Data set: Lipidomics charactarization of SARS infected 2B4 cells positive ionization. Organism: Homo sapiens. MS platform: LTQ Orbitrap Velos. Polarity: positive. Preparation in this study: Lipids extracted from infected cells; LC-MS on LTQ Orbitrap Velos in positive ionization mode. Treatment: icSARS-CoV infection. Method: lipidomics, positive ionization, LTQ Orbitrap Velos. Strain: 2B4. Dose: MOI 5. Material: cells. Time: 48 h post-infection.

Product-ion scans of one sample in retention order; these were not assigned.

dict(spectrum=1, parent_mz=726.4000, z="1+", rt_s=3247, peak_list=[(333.3374, 1047), (334.3634, 2385), (340.0082, 2093), (341.0066, 612), (351.3580, 3828), (352.3532, 9999), (361.3502, 219), (362.3351, 330), (363.2792, 1229), (364.2770, 3542), (365.2758, 1373), (366.2364, 685), (390.3266, 432), (585.5530, 811), (666.5393, 671), (667.5311, 595), (669.4746, 285), (682.6061, 246), (683.5719, 533), (707.5021, 336), (708.7284, 2274), (709.4226, 5620)])

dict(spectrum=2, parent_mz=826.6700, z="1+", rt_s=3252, peak_list=[(184.0107, 9999), (184.9879, 1113), (186.0197, 205), (627.6066, 3840), (641.6094, 213), (643.7076, 128), (685.6395, 1340), (766.6188, 285), (767.5854, 386), (783.7015, 168), (808.6897, 227)])

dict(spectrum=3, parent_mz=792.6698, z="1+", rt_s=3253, peak_list=[(124.9998, 117), (184.0732, 6313), (185.0770, 181), (186.0777, 124), (252.2684, 1135), (264.2684, 9999), (266.2841, 160), (282.2789, 1149), (612.6077, 163), (614.6235, 396), (630.6180, 162)])

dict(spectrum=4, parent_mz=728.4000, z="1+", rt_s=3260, peak_list=[(333.3806, 582), (335.3978, 610), (336.3657, 286), (337.2763, 781), (339.3062, 1169), (340.1083, 466), (341.1344, 279), (341.9915, 1235), (343.0510, 406), (351.3504, 2671), (352.3591, 9042), (353.4275, 2423), (354.3510, 2231), (364.3102, 392), (365.3787, 216), (390.3473, 5102), (392.3514, 2580), (565.5969, 218), (587.6208, 373), (669.6169, 798), (709.9954, 597), (711.2271, 9999)])

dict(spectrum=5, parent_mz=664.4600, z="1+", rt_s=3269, peak_list=[(551.4000, 328), (552.4048, 1390), (607.4879, 1227), (608.4578, 9999), (609.0942, 465), (629.6376, 330), (646.6853, 632), (647.6765, 256)])

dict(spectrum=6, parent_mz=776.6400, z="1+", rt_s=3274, peak_list=[(184.0053, 9999), (184.9822, 2295), (185.9842, 716), (294.2111, 130), (385.2448, 2090), (387.2565, 421), (390.2305, 1156), (392.2682, 5878), (577.6041, 271), (591.5730, 1268), (633.5762, 285), (634.6285, 543), (635.6069, 4152), (652.6216, 1111), (733.5367, 512), (758.5604, 1095)])

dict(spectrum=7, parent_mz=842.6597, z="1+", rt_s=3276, peak_list=[(184.0090, 9999), (184.8896, 253), (459.3628, 242), (505.2504, 382), (578.4749, 153), (655.8579, 130), (656.6594, 170), (657.6122, 1488), (659.5906, 157), (727.5386, 134), (782.6546, 472), (783.5892, 1029), (784.7010, 134), (787.4192, 304), (799.6802, 162), (823.7773, 172), (824.7984, 246), (825.5880, 311)])

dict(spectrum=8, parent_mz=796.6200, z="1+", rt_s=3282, peak_list=[(184.0628, 9999), (185.0271, 666), (185.9950, 120), (390.3135, 150), (510.4648, 174), (523.5582, 275), (551.5239, 138), (612.6558, 121), (613.7234, 367), (615.7117, 170), (616.7263, 374), (633.6855, 154), (634.7738, 148), (641.7363, 133), (654.8386, 148), (655.6573, 6108), (736.6589, 1062), (737.6489, 6669), (753.6277, 1643), (778.6766, 190), (779.5438, 280), (796.6306, 354)])

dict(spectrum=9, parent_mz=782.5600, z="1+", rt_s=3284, peak_list=[(184.0176, 3144), (362.2945, 177), (363.2845, 547), (364.2835, 310), (390.2800, 545), (391.3279, 2030), (392.3025, 4963), (393.3325, 590), (394.3019, 226), (420.3398, 2197), (421.3539, 804), (422.3438, 377), (446.3712, 298), (599.5463, 1887), (602.6440, 1468), (620.6458, 645), (627.5887, 294), (641.6236, 5883), (642.2433, 293), (722.6948, 215), (723.5709, 9999), (764.6562, 1258)])

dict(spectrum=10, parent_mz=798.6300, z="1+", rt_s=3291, peak_list=[(183.9878, 9999), (185.0168, 632), (186.0077, 169), (459.2166, 716), (460.2512, 792), (613.5743, 739), (614.6744, 287), (615.6300, 398), (628.7496, 217), (629.7016, 167), (636.6614, 182), (656.6332, 349), (657.6089, 4040), (738.6599, 8954), (739.6354, 8774), (740.6583, 384), (754.6179, 334), (755.5519, 1254), (756.5878, 189), (763.4434, 290), (780.5868, 534), (781.4784, 198)])

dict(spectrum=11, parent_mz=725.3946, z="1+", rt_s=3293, peak_list=[(237.2711, 162), (333.3214, 2358), (339.9979, 1788), (351.3578, 9999), (707.5547, 737), (708.4137, 4619)])

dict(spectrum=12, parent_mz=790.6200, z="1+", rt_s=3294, peak_list=[(184.0396, 9999), (185.0260, 1376), (186.0228, 403), (605.5804, 7709), (606.2691, 273), (649.5881, 939), (731.5574, 264), (747.5555, 215), (771.7911, 156), (772.6699, 139)])

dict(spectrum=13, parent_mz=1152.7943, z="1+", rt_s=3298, peak_list=[(604.4391, 121), (618.9318, 223), (630.8202, 298), (648.6457, 3723), (666.8750, 225), (810.7161, 506), (842.9126, 106), (845.7668, 127), (868.8679, 132), (972.8773, 2029), (986.0433, 147), (991.0439, 279), (1003.6786, 109), (1011.8610, 158), (1085.7108, 110), (1088.0189, 274), (1091.7142, 133), (1098.8706, 100), (1117.8203, 353), (1134.9493, 9999), (1135.8040, 543)])

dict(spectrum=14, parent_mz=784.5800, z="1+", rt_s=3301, peak_list=[(184.0180, 9999), (184.9190, 515), (363.2855, 333), (364.3100, 585), (365.3279, 371), (391.3453, 592), (392.3146, 2802), (393.3295, 3308), (394.2802, 1273), (420.3526, 1382), (421.3452, 2234), (422.3261, 1424), (599.6063, 385), (600.6202, 654), (601.5648, 677), (603.7380, 481), (604.6752, 1470), (622.6658, 1207), (643.6760, 5209), (724.5952, 4069), (725.5765, 4792), (766.7112, 6176)])

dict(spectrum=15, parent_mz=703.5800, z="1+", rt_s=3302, peak_list=[(184.0098, 9999), (339.2906, 984), (340.3030, 1177), (364.2715, 4157), (365.2733, 3647), (390.3025, 104), (391.3044, 119), (392.4160, 108), (393.4077, 131), (685.6148, 2590), (686.5938, 137)])

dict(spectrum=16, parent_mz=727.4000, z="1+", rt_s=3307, peak_list=[(222.2236, 226), (277.2978, 244), (294.3138, 231), (333.3228, 3003), (334.4087, 1305), (335.3672, 997), (339.9800, 1388), (341.0738, 454), (341.9506, 2098), (351.3621, 9999), (353.4164, 6249), (363.3340, 271), (364.3506, 638), (365.4131, 914), (390.1589, 333), (586.7150, 206), (668.4305, 1634), (671.6224, 251), (684.7258, 246), (709.6125, 2403), (710.3595, 8334), (711.0565, 307)])

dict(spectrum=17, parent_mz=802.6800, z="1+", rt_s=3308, peak_list=[(183.9940, 1975), (184.9717, 282), (418.2802, 103), (603.5768, 195), (617.6175, 155), (622.6609, 143), (640.6433, 9999), (641.3378, 350), (659.5997, 155), (660.6436, 227), (661.6296, 1905), (759.5585, 444), (784.6511, 249)])

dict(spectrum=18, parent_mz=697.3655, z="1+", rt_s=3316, peak_list=[(227.2458, 180), (305.3600, 1315), (311.2847, 1601), (312.2912, 282), (323.3103, 9999), (339.9950, 1930), (473.4512, 248), (529.4313, 191), (551.5549, 180), (567.3752, 168), (573.5750, 933), (585.5577, 215), (599.6436, 663), (623.5269, 527), (640.7758, 167), (641.5153, 3725), (642.2779, 214), (678.7758, 959), (679.7764, 6630), (680.4534, 5590), (681.3155, 188), (688.9343, 267)])

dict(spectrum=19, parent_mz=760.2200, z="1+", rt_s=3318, peak_list=[(184.0725, 9999), (221.1314, 109), (281.0511, 1830), (282.0460, 841), (283.0341, 1029), (298.9857, 149), (341.0280, 289), (341.9938, 175), (343.0300, 215), (355.0873, 283), (356.0509, 135), (357.0781, 266), (415.1523, 106), (417.0989, 151), (429.1163, 640), (430.1337, 571), (431.1236, 1068), (496.4628, 164), (503.1118, 901), (504.1642, 939), (505.1267, 2062), (743.0737, 134)])

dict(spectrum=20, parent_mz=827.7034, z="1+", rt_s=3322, peak_list=[(184.0146, 9999), (184.9913, 473), (627.6130, 156), (628.5847, 1544), (684.6454, 394), (685.6861, 566), (686.6719, 4292), (768.6049, 164), (809.7412, 1721)])

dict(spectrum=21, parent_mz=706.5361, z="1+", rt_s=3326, peak_list=[(184.0492, 9999), (185.0439, 517), (453.2385, 168), (454.2668, 220), (565.5989, 1196), (579.4412, 878), (580.4163, 3486), (688.7122, 267)])

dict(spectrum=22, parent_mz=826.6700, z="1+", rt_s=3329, peak_list=[(184.0253, 5624), (185.0143, 174), (627.5844, 2868), (641.6289, 154), (683.6746, 479), (684.6840, 1274), (685.6580, 9999), (686.3855, 377), (767.5827, 257), (808.8441, 151)])

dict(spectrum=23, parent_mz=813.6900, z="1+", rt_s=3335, peak_list=[(184.0358, 8134), (184.8339, 375), (627.6337, 278), (628.5988, 2052), (632.7014, 146), (633.7990, 330), (650.7519, 1952), (651.7192, 9999), (652.7957, 131), (753.6522, 528), (754.6944, 540), (795.7672, 2190)])

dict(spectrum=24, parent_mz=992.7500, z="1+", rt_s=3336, peak_list=[(283.2660, 1484), (511.9479, 2024), (607.4985, 2798), (664.7659, 1699), (667.8422, 1578), (668.9068, 2279), (733.4441, 1877), (771.7833, 1468), (774.7162, 2983), (839.6721, 1560), (856.6639, 9999), (863.5446, 1432), (886.5717, 3513), (897.8000, 1969), (907.6548, 4111), (909.4238, 1509), (911.5348, 1512), (954.7350, 1466), (956.9405, 2527), (969.9631, 2462), (974.5910, 6733), (975.7863, 6747)])

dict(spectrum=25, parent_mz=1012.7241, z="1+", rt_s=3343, peak_list=[(850.7560, 9999), (851.7653, 3826)])

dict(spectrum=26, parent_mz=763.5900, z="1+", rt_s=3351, peak_list=[(184.0258, 9999), (185.0144, 2363), (186.0124, 1046), (187.0925, 114), (283.0734, 203), (284.0595, 125), (378.2325, 116), (432.0979, 151), (505.2007, 126), (506.1636, 245), (508.1671, 144), (578.5483, 1083), (622.6798, 195), (639.6414, 115), (745.6871, 151)])

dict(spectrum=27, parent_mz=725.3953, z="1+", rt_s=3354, peak_list=[(237.2524, 134), (333.3196, 2367), (339.9890, 2134), (351.3206, 9999), (352.2386, 129), (361.2204, 561), (362.2623, 670), (364.2552, 1900), (365.2732, 1420), (368.3784, 137), (600.5284, 151), (601.6566, 105), (627.5475, 217), (666.4829, 597), (669.6073, 497), (681.5616, 293), (682.5037, 188), (706.6429, 236), (707.7932, 1500), (708.4287, 4350)])

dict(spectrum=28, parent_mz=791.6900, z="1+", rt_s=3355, peak_list=[(184.0334, 9999), (185.0241, 2585), (186.0302, 735), (605.5884, 385), (606.6334, 3278), (650.6196, 529), (732.5993, 164), (748.6188, 116), (772.7605, 316), (773.7534, 750)])

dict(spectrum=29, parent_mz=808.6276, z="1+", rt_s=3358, peak_list=[(91.0543, 135), (93.0699, 237), (95.0855, 357), (107.0856, 227), (109.1011, 211), (119.0854, 192), (121.1011, 324), (124.9997, 204), (133.1011, 185), (135.1168, 211), (146.9816, 456), (184.0732, 9999), (185.0771, 123), (262.2527, 191), (264.2683, 371), (322.3466, 680), (389.3046, 3838), (392.2912, 153), (417.3357, 552), (420.3229, 1011), (603.5348, 162), (625.5157, 335)])

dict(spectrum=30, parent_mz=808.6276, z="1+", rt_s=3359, peak_list=[(184.0288, 1146), (322.3693, 181), (389.3301, 3303), (392.3237, 1199), (417.3541, 589), (420.3492, 9999), (421.3781, 170), (446.3639, 279), (512.3491, 161), (537.6169, 121), (625.5958, 326), (627.7141, 243), (628.6732, 693), (646.7363, 287), (667.7009, 1174), (749.5850, 1571), (790.7068, 1411)])

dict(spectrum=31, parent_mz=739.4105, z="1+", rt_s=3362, peak_list=[(265.2277, 884), (285.2802, 228), (303.2407, 554), (321.2720, 290), (339.9726, 2004), (347.3620, 2820), (365.3376, 9999), (378.2778, 743), (379.3594, 438), (401.3138, 364), (419.3837, 340), (475.3632, 612), (592.6668, 360), (598.5568, 337), (603.5680, 1582), (614.7617, 637), (615.7333, 341), (679.4952, 268), (680.6451, 268), (683.5840, 403), (721.7994, 1080), (722.4407, 3396)])

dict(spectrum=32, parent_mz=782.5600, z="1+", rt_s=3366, peak_list=[(184.0393, 3437), (363.2936, 879), (390.3236, 225), (391.3531, 842), (392.3179, 2042), (393.3031, 338), (394.2848, 147), (420.3396, 3947), (421.3307, 378), (422.3418, 221), (509.4938, 197), (523.5145, 146), (577.6548, 155), (599.5776, 1859), (602.6796, 710), (620.6696, 310), (627.5411, 246), (641.6386, 2046), (722.6958, 279), (723.5580, 9999), (724.4578, 249), (764.6530, 1027)])

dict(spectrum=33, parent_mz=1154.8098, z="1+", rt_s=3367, peak_list=[(650.7330, 1478), (668.7264, 9999), (786.7825, 126), (830.8120, 1639), (950.3870, 109), (992.8570, 2322), (1119.6675, 114), (1136.0125, 100), (1136.8324, 374), (1137.9955, 115)])

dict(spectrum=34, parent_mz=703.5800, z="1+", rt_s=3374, peak_list=[(184.0617, 9999), (339.2892, 895), (340.2838, 991), (364.2632, 4104), (365.2767, 3811), (390.4173, 122), (392.3297, 119), (393.4176, 127), (541.7274, 110), (577.5021, 374), (579.3674, 108), (605.6194, 152), (685.6354, 2707), (686.6258, 141)])

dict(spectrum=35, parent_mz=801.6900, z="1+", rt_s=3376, peak_list=[(184.0073, 9999), (184.9253, 458), (660.6469, 1178), (783.7131, 1662)])

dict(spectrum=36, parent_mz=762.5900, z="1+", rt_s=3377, peak_list=[(184.0149, 9999), (184.9806, 2178), (186.0179, 731), (378.3364, 145), (577.5621, 2419), (621.6239, 140)])

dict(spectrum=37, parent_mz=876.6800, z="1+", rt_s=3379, peak_list=[(184.0193, 9999), (311.3071, 211), (526.3368, 491), (566.5114, 238), (575.6745, 196), (577.6188, 2192), (590.6201, 154), (603.6374, 984), (605.6241, 244), (690.6656, 123), (691.7142, 634), (693.7731, 191), (735.6763, 1971), (740.6535, 237), (745.6912, 144), (794.7245, 255), (808.7712, 166), (816.6757, 134), (817.6921, 651), (841.6127, 136), (859.2088, 251), (859.9087, 470)])

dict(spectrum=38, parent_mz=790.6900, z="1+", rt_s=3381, peak_list=[(184.0351, 9999), (185.0102, 1463), (186.0016, 162), (605.6072, 9179), (606.4922, 207), (649.5991, 850), (731.6021, 142), (747.6698, 117), (771.8323, 139), (772.7523, 681)])

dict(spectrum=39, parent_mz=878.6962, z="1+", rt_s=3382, peak_list=[(184.0394, 9999), (185.1093, 372), (577.6422, 280), (579.6618, 378), (592.6400, 336), (605.6840, 152), (695.6469, 297), (737.7565, 471), (742.6956, 134), (747.7644, 156), (761.6990, 278), (791.6559, 138), (796.7573, 139), (819.6458, 301), (861.0857, 102), (861.8223, 138)])

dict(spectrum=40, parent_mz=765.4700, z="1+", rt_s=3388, peak_list=[(184.0213, 3364), (184.9923, 874), (186.0107, 712), (321.9958, 1922), (322.9841, 912), (323.9858, 1758), (378.3192, 346), (389.4155, 4250), (390.4374, 2107), (391.4391, 3449), (407.4129, 9999), (408.4275, 5561), (409.4326, 8163), (580.6641, 384), (619.6375, 1323), (624.5513, 2568), (640.6510, 4565), (641.6388, 3757), (667.6494, 400), (705.5742, 779), (746.8011, 425), (748.3514, 7529)])

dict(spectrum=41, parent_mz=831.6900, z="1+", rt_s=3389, peak_list=[(184.0298, 9999), (185.0144, 1022), (186.0336, 345), (668.7413, 285), (669.7278, 1341), (705.6452, 160), (771.6071, 173), (772.6044, 140), (787.6646, 257), (788.6030, 178), (812.9002, 107), (813.7532, 2477)])

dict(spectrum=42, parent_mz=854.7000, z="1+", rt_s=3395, peak_list=[(184.0006, 9999), (185.0350, 1579), (186.0415, 257), (580.6583, 171), (581.6467, 180), (655.6189, 1284), (669.6157, 365), (671.7103, 338), (674.6837, 1050), (692.7480, 510), (713.0544, 182), (713.6680, 1177), (767.4249, 221), (793.7212, 176), (794.6725, 6650), (795.6672, 5009), (796.7003, 705), (811.6595, 1357), (812.6120, 478), (819.6324, 218), (836.7190, 6293), (837.7358, 818)])

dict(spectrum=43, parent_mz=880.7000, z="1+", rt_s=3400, peak_list=[(184.0238, 9999), (185.0182, 2458), (186.0002, 646), (287.0597, 130), (488.6754, 137), (505.5903, 144), (506.5995, 541), (579.6329, 282), (592.6924, 108), (593.6348, 321), (594.6132, 312), (607.6270, 314), (621.6319, 183), (697.6968, 183), (739.6932, 622), (749.7379, 188), (793.5544, 352), (798.7346, 100), (821.7215, 304), (837.6548, 306), (863.4550, 3635), (864.1540, 133)])

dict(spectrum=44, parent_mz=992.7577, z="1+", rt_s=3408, peak_list=[(265.2321, 251), (351.1323, 151), (428.3041, 159), (650.7780, 957), (663.6074, 539), (665.2133, 213), (668.6898, 9999), (669.5311, 362), (691.8218, 164), (736.5892, 254), (767.0325, 180), (802.9203, 151), (830.8046, 3144), (856.6541, 760), (891.5204, 166), (907.5463, 654), (920.9550, 184), (932.7564, 343), (956.9055, 257), (962.5599, 152), (974.8666, 1472), (975.8149, 818)])

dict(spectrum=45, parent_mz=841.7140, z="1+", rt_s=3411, peak_list=[(184.0195, 9999), (655.6199, 137), (656.6217, 1236), (695.7817, 117), (700.7375, 295), (717.6744, 689), (718.6387, 222), (764.6718, 112), (781.6995, 495), (782.6153, 340), (783.5735, 106), (823.7521, 2949), (824.6026, 103)])

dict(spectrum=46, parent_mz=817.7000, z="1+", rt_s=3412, peak_list=[(184.0104, 5234), (184.9814, 939), (186.0096, 252), (355.0400, 175), (377.4042, 118), (606.6219, 120), (631.9365, 141), (632.6324, 1100), (637.7126, 167), (654.7123, 1554), (655.6862, 9999), (656.3517, 465), (676.7280, 101), (757.7869, 162), (758.5760, 445), (759.5914, 258), (798.8320, 110), (799.7823, 577), (800.9302, 102), (801.6457, 139)])

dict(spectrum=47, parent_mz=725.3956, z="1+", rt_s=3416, peak_list=[(263.2451, 128), (333.3260, 2697), (339.9759, 2234), (351.3442, 9999), (361.2876, 1466), (362.2729, 1670), (364.2530, 5175), (365.2542, 4265), (513.4194, 156), (529.4466, 138), (584.6987, 123), (601.6280, 284), (605.6964, 136), (613.5052, 279), (627.6508, 560), (666.5544, 2240), (669.5491, 3078), (681.5278, 439), (682.6027, 603), (706.7654, 254), (707.7037, 3310), (708.4187, 4743)])

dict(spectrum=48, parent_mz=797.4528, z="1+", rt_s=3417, peak_list=[(184.0450, 2225), (185.0499, 159), (423.4296, 8114), (424.0652, 332), (459.2698, 635), (616.6760, 247), (617.6774, 183), (634.6598, 100), (655.6417, 102), (656.6323, 404), (737.5990, 1139), (738.6194, 708), (753.5597, 101), (778.7696, 225), (780.4319, 9999)])

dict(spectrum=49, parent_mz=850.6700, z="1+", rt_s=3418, peak_list=[(124.9996, 61), (146.9816, 90), (184.0731, 2563), (484.3221, 79), (688.6213, 55), (791.5905, 53), (850.6735, 9999)])

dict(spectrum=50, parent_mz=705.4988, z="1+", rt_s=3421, peak_list=[(184.0730, 7387), (185.0769, 206), (327.0776, 3542), (453.2182, 8007), (579.3586, 9999), (705.4995, 6367)])

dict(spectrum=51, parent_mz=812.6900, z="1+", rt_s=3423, peak_list=[(95.0857, 173), (121.1009, 340), (184.0730, 7558), (185.0769, 372), (207.9974, 832), (252.2681, 1869), (253.2716, 1719), (254.2749, 272), (264.2682, 9999), (265.2715, 9140), (266.2747, 2253), (282.2786, 705), (283.2823, 606), (385.3888, 198), (605.5421, 172), (620.6208, 260), (630.6206, 205), (631.6202, 522), (632.6254, 1427), (633.6397, 353), (634.6374, 635), (650.6349, 315)])

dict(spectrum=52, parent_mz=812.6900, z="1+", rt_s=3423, peak_list=[(184.0277, 361), (264.2560, 402), (265.2477, 337), (384.4171, 167), (385.4016, 190), (618.7228, 139), (619.6942, 547), (620.6982, 558), (627.6190, 1484), (630.7211, 2153), (631.7067, 7929), (632.6902, 9999), (633.7045, 1019), (634.7051, 956), (648.7208, 854), (649.7012, 3781), (650.6786, 4387), (651.3345, 194), (752.6569, 287), (753.6409, 391), (793.7549, 159), (794.7455, 187)])

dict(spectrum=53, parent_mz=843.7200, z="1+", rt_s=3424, peak_list=[(184.0350, 9999), (185.0053, 2210), (186.0158, 520), (459.3052, 238), (505.2725, 568), (658.6088, 268), (681.7413, 133), (718.7656, 321), (719.7142, 156), (783.6108, 206), (784.6469, 252), (824.7873, 1772), (825.7567, 2776), (826.7120, 135)])

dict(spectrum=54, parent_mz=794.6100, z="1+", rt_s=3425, peak_list=[(184.0072, 9999), (184.8896, 378), (264.2789, 158), (434.3083, 257), (495.5436, 149), (508.4781, 186), (521.4999, 265), (523.5704, 710), (526.3301, 306), (535.5596, 186), (549.6144, 275), (611.6107, 182), (613.7520, 174), (614.6525, 318), (631.7560, 279), (632.7632, 318), (653.6158, 5522), (654.5974, 144), (669.8419, 155), (670.7653, 193), (735.5912, 2776), (776.6578, 289)])

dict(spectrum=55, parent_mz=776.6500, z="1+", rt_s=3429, peak_list=[(184.0295, 9999), (184.9632, 1125), (186.0788, 334), (385.2886, 1949), (387.2664, 436), (390.2727, 1160), (391.3623, 108), (392.2957, 5380), (508.2669, 107), (538.5332, 120), (577.5528, 481), (591.5973, 2722), (593.6904, 108), (635.7090, 1010), (652.7179, 324), (733.5793, 255), (758.6011, 1025), (776.6582, 390)])

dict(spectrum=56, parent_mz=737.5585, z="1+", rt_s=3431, peak_list=[(95.0860, 479), (146.9819, 715), (155.0098, 828), (184.0729, 9999), (185.0770, 3852), (186.0773, 2408), (220.2711, 462), (261.3009, 418), (264.7853, 372), (307.3735, 500), (314.9091, 490), (396.3755, 422), (492.3048, 443), (568.2319, 512), (575.8689, 464), (576.2197, 508), (689.3235, 510)])

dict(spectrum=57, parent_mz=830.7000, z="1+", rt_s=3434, peak_list=[(184.0151, 9999), (184.9710, 1795), (185.9784, 329), (446.3466, 129), (565.5624, 116), (645.6674, 134), (668.7918, 189), (687.6724, 204), (688.6569, 307), (689.6755, 3029), (707.6002, 149), (771.4792, 363), (787.6158, 992), (811.7837, 181), (812.7358, 509)])

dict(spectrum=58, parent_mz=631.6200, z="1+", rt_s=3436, peak_list=[(252.2956, 151), (264.2987, 9999), (265.2657, 2671), (266.2674, 137), (282.2936, 561), (283.2838, 139), (366.4083, 273), (367.4256, 102), (384.4219, 286), (385.4270, 103), (408.4233, 375), (409.4294, 128), (600.7134, 904), (601.7067, 742), (612.7090, 5551), (613.6537, 4262), (614.4183, 198)])

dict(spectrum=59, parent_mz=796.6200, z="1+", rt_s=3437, peak_list=[(183.9806, 9999), (184.9722, 460), (392.3533, 198), (420.3407, 229), (459.2416, 398), (523.4753, 897), (537.4886, 495), (551.4559, 598), (611.6177, 171), (613.5259, 343), (616.6506, 1178), (618.6638, 173), (630.7092, 289), (634.6464, 590), (655.5776, 4511), (736.6390, 530), (737.5652, 5898), (738.6595, 207), (753.5577, 337), (763.5464, 214), (778.6516, 428), (779.5431, 402)])

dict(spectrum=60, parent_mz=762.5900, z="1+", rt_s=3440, peak_list=[(184.0030, 9999), (185.0154, 1897), (185.9830, 843), (378.2365, 186), (577.5223, 2165), (619.6301, 107), (620.8741, 303), (621.6469, 1844)])

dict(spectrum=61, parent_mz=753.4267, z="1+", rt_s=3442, peak_list=[(265.1843, 139), (277.2520, 110), (339.9762, 1695), (361.3454, 3962), (362.2508, 528), (364.2535, 320), (365.2346, 218), (379.3498, 9999), (379.9545, 296), (389.3097, 130), (390.3124, 149), (392.2889, 2372), (393.2807, 1599), (612.6644, 258), (628.7505, 161), (709.6128, 285), (710.5776, 141), (734.6859, 383), (735.7760, 1284), (736.4456, 3037)])

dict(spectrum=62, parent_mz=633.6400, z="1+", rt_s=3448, peak_list=[(264.2604, 498), (265.2566, 790), (266.2661, 4277), (267.2702, 1277), (284.2794, 854), (285.2695, 273), (366.3861, 370), (367.3781, 212), (602.6844, 215), (614.7128, 9779), (615.6592, 9999), (616.7295, 217)])

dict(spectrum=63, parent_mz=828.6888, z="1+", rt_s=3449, peak_list=[(184.0432, 2649), (629.5852, 107), (648.6568, 164), (666.6583, 105), (687.6793, 9999), (688.3555, 398), (810.7449, 1088)])
